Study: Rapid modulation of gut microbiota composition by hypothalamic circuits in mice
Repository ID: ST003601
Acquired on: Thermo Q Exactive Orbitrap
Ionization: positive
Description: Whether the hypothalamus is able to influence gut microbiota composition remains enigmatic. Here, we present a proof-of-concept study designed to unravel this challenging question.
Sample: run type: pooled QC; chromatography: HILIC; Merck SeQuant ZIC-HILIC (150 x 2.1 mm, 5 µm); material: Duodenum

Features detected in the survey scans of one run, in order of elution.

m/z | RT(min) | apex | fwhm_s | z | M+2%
83.0553 | 25.92 | 1.1e5 | 13 | - | -
82.0481 | 25.98 | 7.5e5 | 19 | - | -
79.9898 | 26.19 | 4.9e5 | 35 | - | -
123.0552 | 26.19 | 4.8e5 | 86 | - | -
96.0637 | 26.19 | 4.3e5 | 55 | - | -
150.0583 | 26.19 | 4.2e5 | 39 | - | -
82.0527 | 26.19 | 6.7e4 | 16 | - | -
206.0552 | 26.19 | 5.0e4 | 186 | - | -
148.9933 | 26.25 | 6.2e5 | 228 | 1 | -
94.0525 | 26.25 | 5.1e5 | 19 | - | -
74.0601 | 26.25 | 4.5e5 | 90 | - | -
141.1134 | 26.25 | 4.1e5 | 19 | - | -
122.0844 | 26.25 | 3.9e5 | 39 | - | -
192.9444 | 26.25 | 2.8e5 | 196 | - | -
61.0399 | 26.25 | 2.2e5 | 93 | - | -
120.0807 | 26.25 | 2.0e5 | 147 | - | -
165.9254 | 26.25 | 1.5e5 | 202 | - | -
81.0254 | 26.30 | 5.6e4 | 112 | - | -
83.0580 | 26.41 | 4.3e5 | 80 | - | -
66.0340 | 26.41 | 2.6e5 | 45 | - | -
90.0913 | 26.46 | 3.5e5 | 80 | - | -
84.0574 | 26.57 | 4.8e5 | 55 | - | -
60.0810 | 26.57 | 1.6e5 | 25 | - | -
110.0600 | 26.73 | 6.1e4 | 57 | - | -
82.0526 | 26.78 | 7.2e4 | 25 | - | -
250.9027 | 26.78 | 7.0e4 | 138 | - | -
167.9224 | 26.78 | 5.0e4 | 198 | - | -
107.9668 | 26.83 | 1.2e6 | 164 | - | -
130.1590 | 26.83 | 1.2e6 | 29 | - | -
146.9803 | 26.83 | 1.1e6 | 720 | - | -
108.0681 | 26.83 | 6.1e5 | 25 | - | -
67.0418 | 26.83 | 4.3e5 | 514 | - | -
141.1134 | 26.83 | 3.4e5 | 45 | - | -
86.0600 | 26.83 | 2.4e5 | 914 | - | -
83.0806 | 26.83 | 1.9e5 | 41 | - | -
83.0412 | 26.83 | 1.1e5 | 38 | - | -
81.0643 | 26.83 | 5.9e4 | 70 | - | -
84.0574 | 26.89 | 5.0e5 | 22 | - | -
79.9898 | 26.89 | 4.2e5 | 48 | - | -
60.0447 | 26.89 | 3.1e5 | 71 | - | -
181.8992 | 26.89 | 6.1e4 | 192 | - | -
94.0525 | 26.99 | 5.4e5 | 13 | - | -
79.9898 | 27.05 | 4.6e5 | 121 | - | -
82.0526 | 27.15 | 8.2e4 | 16 | - | -
66.0340 | 27.21 | 2.4e5 | 51 | 1 | -
108.0682 | 27.26 | 6.1e5 | 19 | - | -
130.1590 | 27.31 | 1.1e6 | 48 | - | -
122.0844 | 27.31 | 3.8e5 | 48 | - | -
141.1134 | 27.31 | 3.3e5 | 32 | - | -
96.0574 | 27.31 | 6.7e4 | 154 | - | -
240.9435 | 27.31 | 6.7e4 | 208 | - | -
82.0481 | 27.42 | 8.8e5 | 26 | - | -
95.0635 | 27.42 | 6.6e4 | 157 | - | -
96.0637 | 27.47 | 4.2e5 | 16 | - | -
123.0552 | 27.47 | 4.1e5 | 35 | - | -
96.0573 | 27.58 | 5.8e4 | 16 | - | -
84.0807 | 27.63 | 1.0e6 | 54 | - | -
82.0526 | 27.63 | 7.1e4 | 13 | - | -
107.9668 | 27.69 | 8.3e5 | 77 | - | -
247.8468 | 27.69 | 5.9e4 | 134 | - | -
108.0682 | 27.74 | 6.5e5 | 51 | - | -
141.1134 | 27.74 | 2.9e5 | 112 | - | -
74.0601 | 27.74 | 2.4e5 | 29 | - | -
249.8436 | 27.74 | 5.3e4 | 131 | - | -
105.0424 | 27.79 | 1.5e6 | 26 | - | -
141.9581 | 27.79 | 9.0e4 | 195 | - | -
183.9888 | 27.84 | 8.9e4 | 291 | - | -
189.8882 | 27.84 | 5.8e4 | 205 | - | -
118.0862 | 27.90 | 9.5e5 | 32 | - | -
84.0574 | 27.90 | 6.8e5 | 16 | - | -
94.0525 | 27.90 | 5.4e5 | 67 | - | -
123.0552 | 27.90 | 4.0e5 | 32 | - | -
74.0601 | 27.90 | 2.4e5 | 61 | - | -
61.0399 | 27.90 | 2.4e5 | 35 | - | -
520.5084 | 27.90 | 5.8e4 | 205 | - | -
83.0804 | 27.95 | 2.4e5 | 16 | - | -
116.0706 | 28.16 | 1.4e6 | 144 | - | -
94.0525 | 28.16 | 5.0e5 | 19 | - | -
137.0458 | 28.16 | 4.1e5 | 244 | - | -
61.0399 | 28.16 | 2.5e5 | 32 | - | -
66.0340 | 28.16 | 2.3e5 | 35 | - | -
81.0254 | 28.16 | 6.5e4 | 176 | - | -
84.0442 | 28.32 | 5.6e4 | 32 | - | -
84.0574 | 28.38 | 8.5e5 | 29 | - | -
102.0913 | 28.38 | 4.0e5 | 42 | - | -
83.0398 | 28.38 | 2.9e5 | 16 | - | -
64.0160 | 28.43 | 1.6e6 | 54 | - | -
180.9897 | 28.43 | 1.3e5 | 282 | - | -
182.9851 | 28.48 | 1.7e6 | 394 | - | -
116.0706 | 28.48 | 1.7e6 | 45 | - | -
74.0965 | 28.48 | 1.6e6 | 29 | - | -
118.0862 | 28.48 | 1.3e6 | 19 | - | -
82.0481 | 28.48 | 8.6e5 | 29 | - | -
108.0682 | 28.48 | 6.8e5 | 38 | - | -
76.0394 | 28.48 | 5.3e5 | 218 | - | -
137.0458 | 28.48 | 4.9e5 | 16 | - | -
150.0583 | 28.48 | 4.3e5 | 195 | - | -
67.0418 | 28.48 | 4.1e5 | 29 | - | -
139.1190 | 28.48 | 3.7e5 | 74 | - | -
199.9752 | 28.48 | 3.4e5 | 298 | - | -
120.0556 | 28.48 | 2.7e5 | 475 | - | -
83.0807 | 28.48 | 2.6e5 | 42 | - | -
215.9791 | 28.48 | 1.4e5 | 144 | - | -
758.5688 | 28.48 | 7.2e4 | 74 | 1 | -
220.9773 | 28.48 | 5.5e4 | 86 | - | -
130.1590 | 28.54 | 1.1e6 | 26 | - | -
172.9562 | 28.54 | 4.4e5 | 198 | - | -
241.0016 | 28.54 | 2.1e5 | 301 | - | -
81.0473 | 28.54 | 1.6e5 | 48 | - | -
174.9533 | 28.54 | 1.4e5 | 141 | - | -
62.0603 | 28.54 | 1.2e5 | 83 | - | -
95.0635 | 28.54 | 6.6e4 | 35 | - | -
81.0648 | 28.54 | 5.9e4 | 86 | - | -
786.5991 | 28.54 | 5.3e4 | 99 | - | -
308.8574 | 28.54 | 4.7e4 | 109 | - | -
96.0637 | 28.64 | 4.6e5 | 58 | - | -
141.9581 | 28.64 | 9.2e4 | 83 | - | -
130.0863 | 28.70 | 1.6e6 | 128 | - | -
60.0447 | 28.70 | 8.0e5 | 29 | - | -
88.0393 | 28.70 | 6.3e5 | 128 | - | -
130.1590 | 28.75 | 9.1e5 | 32 | - | -
137.0457 | 28.75 | 4.4e5 | 42 | - | -
66.0340 | 28.75 | 2.1e5 | 58 | - | -
82.0527 | 28.75 | 9.1e4 | 128 | - | -
84.0574 | 28.91 | 8.6e5 | 26 | - | -
83.0408 | 28.91 | 2.1e5 | 26 | - | -
83.0713 | 28.96 | 7.4e4 | 35 | - | -
96.0574 | 28.96 | 6.2e4 | 80 | - | -
83.0506 | 28.96 | 6.1e4 | 29 | - | -
131.5335 | 28.96 | 5.0e4 | 83 | - | -
108.0681 | 29.02 | 6.7e5 | 16 | - | -
109.0223 | 29.02 | 4.6e4 | 32 | - | -
74.0965 | 29.07 | 1.2e6 | 10 | - | -
84.0574 | 29.07 | 1.0e6 | 13 | 1 | -
102.0913 | 29.07 | 7.2e5 | 42 | 1 | -
83.0400 | 29.07 | 3.7e5 | 35 | - | -
61.0399 | 29.07 | 3.1e5 | 39 | - | -
224.0115 | 29.07 | 2.4e5 | 310 | - | -
85.0671 | 29.07 | 1.1e5 | 122 | - | -
211.9518 | 29.07 | 7.3e4 | 125 | - | -
83.0514 | 29.07 | 5.9e4 | 58 | - | -
205.8623 | 29.07 | 4.8e4 | 64 | - | -
83.0481 | 29.07 | 4.7e4 | 35 | - | -
64.0160 | 29.12 | 1.2e6 | 93 | - | -
84.0442 | 29.12 | 7.4e4 | 80 | - | -
105.0423 | 29.18 | 1.2e6 | 26 | - | -
60.0447 | 29.18 | 9.4e5 | 16 | 1 | -
138.9953 | 29.18 | 1.2e5 | 294 | - | -
139.9878 | 29.18 | 7.5e4 | 48 | - | -
116.0706 | 29.23 | 1.5e6 | 29 | - | -
74.0964 | 29.23 | 1.2e6 | 22 | - | -
213.9827 | 29.23 | 5.5e5 | 182 | 1 | -
110.0200 | 29.23 | 5.1e5 | 122 | - | -
76.0393 | 29.23 | 4.2e5 | 13 | - | -
130.1590 | 29.28 | 8.8e5 | 71 | - | -
118.0862 | 29.28 | 7.8e5 | 38 | - | -
230.9148 | 29.28 | 2.2e5 | 208 | - | -
67.0418 | 29.34 | 3.9e5 | 19 | - | -
137.0457 | 29.34 | 3.9e5 | 29 | - | -
83.0806 | 29.34 | 3.5e5 | 39 | - | -
60.0810 | 29.34 | 8.2e4 | 19 | - | -
232.9114 | 29.39 | 1.3e5 | 237 | - | -
215.9838 | 29.39 | 5.2e4 | 38 | - | -
84.0574 | 29.55 | 9.7e5 | 32 | - | -
83.0806 | 29.55 | 2.6e5 | 16 | - | -
67.0418 | 29.60 | 3.0e5 | 19 | - | -
116.0706 | 29.66 | 1.5e6 | 38 | - | -
74.0965 | 29.66 | 1.1e6 | 26 | - | -
76.0393 | 29.66 | 4.2e5 | 90 | - | -
66.0340 | 29.66 | 1.9e5 | 16 | - | -
83.0404 | 29.71 | 2.2e5 | 29 | - | -
88.0392 | 29.76 | 8.0e5 | 61 | - | -
67.0419 | 29.87 | 2.9e5 | 16 | - | -
83.0806 | 29.98 | 1.7e5 | 26 | - | -
82.0526 | 30.03 | 7.8e4 | 29 | - | -
118.0862 | 30.25 | 6.8e5 | 19 | - | -
116.0706 | 30.30 | 1.5e6 | 16 | - | -
132.1019 | 30.35 | 1.7e6 | 26 | - | -
74.0965 | 30.35 | 1.3e6 | 81 | - | -
108.0681 | 30.35 | 6.8e5 | 96 | - | -
130.1590 | 30.41 | 1.0e6 | 16 | - | -
118.0862 | 30.41 | 7.0e5 | 35 | - | -
96.0637 | 30.41 | 4.2e5 | 45 | - | -
137.0458 | 30.41 | 3.7e5 | 32 | - | -
79.9898 | 30.46 | 3.6e5 | 45 | - | -
84.0443 | 30.46 | 7.1e4 | 35 | - | -
64.0161 | 30.51 | 7.7e5 | 23 | - | -
88.0756 | 30.51 | 5.2e5 | 55 | - | -
96.0637 | 30.67 | 4.7e5 | 62 | - | -
83.0797 | 30.67 | 8.2e4 | 29 | - | -
81.0258 | 30.67 | 4.8e4 | 74 | - | -
94.0525 | 30.73 | 4.2e5 | 16 | - | -
96.0573 | 30.73 | 6.4e4 | 16 | - | -
130.1590 | 30.78 | 1.0e6 | 32 | - | -
108.0681 | 30.78 | 6.5e5 | 13 | - | -
83.0804 | 30.78 | 2.0e5 | 42 | - | -
60.0810 | 30.78 | 9.4e4 | 135 | - | -
94.0525 | 30.89 | 4.7e5 | 16 | - | -
96.0573 | 30.94 | 5.6e4 | 23 | - | -
105.0424 | 31.00 | 7.9e5 | 16 | - | -
98.0712 | 31.11 | 1.0e5 | 129 | - | -
132.1019 | 31.16 | 1.7e6 | 42 | - | -
88.0757 | 31.16 | 5.9e5 | 20 | - | -
79.9898 | 31.16 | 4.2e5 | 74 | - | -
67.0418 | 31.16 | 2.9e5 | 20 | - | -
98.0600 | 31.16 | 2.7e5 | 110 | - | -
66.0340 | 31.16 | 1.6e5 | 29 | 1 | -
74.0965 | 31.22 | 1.2e6 | 26 | - | -
108.0682 | 31.22 | 6.7e5 | 36 | - | -
84.0577 | 31.27 | 3.6e5 | 32 | - | -
118.0862 | 31.38 | 7.2e5 | 29 | - | -
83.0408 | 31.49 | 1.2e5 | 32 | - | -
82.0526 | 31.49 | 8.5e4 | 13 | - | -
81.0648 | 31.49 | 4.7e4 | 61 | - | -
84.0443 | 31.54 | 8.6e4 | 32 | - | -
118.0861 | 31.59 | 6.7e5 | 10 | - | -
98.0600 | 31.59 | 3.2e5 | 19 | - | -
80.0496 | 31.59 | 1.1e5 | 84 | - | -
118.0862 | 31.75 | 7.6e5 | 35 | - | -
76.0394 | 31.75 | 3.6e5 | 78 | - | -
66.0340 | 31.75 | 1.7e5 | 45 | - | -
82.0526 | 31.75 | 7.3e4 | 13 | - | -
116.0706 | 31.81 | 1.6e6 | 100 | - | -
108.0682 | 31.81 | 6.5e5 | 26 | - | -
94.0525 | 31.81 | 4.7e5 | 84 | - | -
96.0574 | 31.81 | 6.2e4 | 90 | - | -
84.0807 | 31.86 | 1.2e6 | 55 | - | -
96.0637 | 31.86 | 4.5e5 | 16 | - | -
137.0458 | 31.86 | 4.0e5 | 71 | - | -
105.0424 | 31.97 | 8.7e5 | 19 | - | -
83.0628 | 31.97 | 4.3e5 | 42 | - | -
60.0447 | 31.97 | 4.1e5 | 52 | - | -
83.0402 | 31.97 | 1.7e5 | 52 | - | -
82.0526 | 32.02 | 8.5e4 | 19 | - | -
84.0443 | 32.02 | 8.0e4 | 39 | - | -
108.0681 | 32.08 | 6.2e5 | 13 | - | -
146.9803 | 32.13 | 1.4e6 | 209 | - | -
74.0965 | 32.13 | 1.1e6 | 32 | - | -
84.0574 | 32.13 | 5.2e5 | 26 | - | -
88.0757 | 32.13 | 5.0e5 | 45 | - | -
83.0803 | 32.13 | 1.8e5 | 29 | - | -
95.0635 | 32.13 | 5.3e4 | 35 | - | -
118.0862 | 32.18 | 6.3e5 | 29 | - | -
130.1590 | 32.34 | 1.4e6 | 48 | - | -
81.0257 | 32.34 | 5.2e4 | 32 | - | -
82.0481 | 32.40 | 6.9e5 | 26 | - | -
105.0424 | 32.51 | 9.3e5 | 16 | - | -
79.9898 | 32.51 | 3.7e5 | 42 | - | -
132.1019 | 32.56 | 1.4e6 | 29 | - | -
90.0549 | 32.56 | 1.1e6 | 29 | - | -
108.0682 | 32.56 | 5.8e5 | 23 | - | -
88.0757 | 32.56 | 4.9e5 | 23 | - | -
84.0443 | 32.56 | 7.9e4 | 23 | - | -
